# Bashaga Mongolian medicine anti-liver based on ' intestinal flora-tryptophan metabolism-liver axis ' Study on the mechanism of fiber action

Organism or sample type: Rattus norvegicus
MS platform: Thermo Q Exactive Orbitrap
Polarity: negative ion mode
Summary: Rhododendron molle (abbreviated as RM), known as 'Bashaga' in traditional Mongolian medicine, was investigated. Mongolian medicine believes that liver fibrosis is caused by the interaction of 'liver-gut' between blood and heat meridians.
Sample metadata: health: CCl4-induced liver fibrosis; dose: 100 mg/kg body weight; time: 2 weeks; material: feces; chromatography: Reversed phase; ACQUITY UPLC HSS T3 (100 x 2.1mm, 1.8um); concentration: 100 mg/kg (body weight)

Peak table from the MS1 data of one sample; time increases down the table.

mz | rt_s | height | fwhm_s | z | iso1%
176.0555 | 108 | 3.9e4 | 6 | - | -
297.1200 | 108 | 3.9e4 | 15 | - | -
287.0336 | 108 | 3.8e4 | 11 | - | -
222.0976 | 108 | 3.8e4 | 11 | - | -
262.0930 | 108 | 3.7e4 | 19 | - | -
214.0827 | 108 | 3.7e4 | 11 | - | -
589.1617 | 108 | 3.7e4 | 11 | - | -
245.1139 | 108 | 3.6e4 | 11 | - | -
827.2649 | 108 | 3.5e4 | 9 | - | -
288.1200 | 108 | 3.4e4 | 13 | - | -
230.1141 | 108 | 3.4e4 | 9 | - | -
136.9902 | 108 | 3.1e4 | 11 | - | -
536.1464 | 110 | 7.7e4 | 11 | - | -
251.0769 | 110 | 7.0e4 | 17 | - | -
272.0885 | 110 | 4.2e4 | 11 | - | -
144.0290 | 110 | 2.9e4 | 11 | - | -
338.1093 | 113 | 1.1e5 | 11 | - | -
306.1126 | 113 | 9.7e4 | 13 | - | -
216.8760 | 113 | 9.0e4 | 9 | - | -
138.0661 | 113 | 5.0e4 | 13 | - | -
327.9314 | 113 | 4.4e4 | 17 | - | -
371.9655 | 113 | 3.3e4 | 9 | - | -
241.8985 | 115 | 5.3e5 | 36 | - | -
195.8101 | 115 | 4.8e5 | 15 | - | -
209.9483 | 115 | 3.6e5 | 36 | 1 | 13
214.8793 | 115 | 3.4e5 | 21 | - | -
195.9052 | 115 | 3.0e5 | 37 | - | -
146.9648 | 115 | 2.5e5 | 40 | - | -
168.8859 | 115 | 1.2e5 | 40 | - | -
191.9454 | 115 | 1.2e5 | 42 | - | -
244.8964 | 115 | 7.6e4 | 34 | - | -
186.8966 | 115 | 6.4e4 | 37 | - | -
129.9351 | 115 | 5.3e4 | 65 | - | -
170.8831 | 115 | 4.3e4 | 17 | - | -
213.8825 | 115 | 4.3e4 | 17 | - | -
287.9260 | 115 | 3.7e4 | 14 | - | -
219.8448 | 115 | 3.6e4 | 52 | - | -
201.9053 | 115 | 3.1e4 | 35 | - | -
447.2092 | 115 | 3.1e4 | 7 | - | -
159.8857 | 115 | 3.0e4 | 36 | - | -
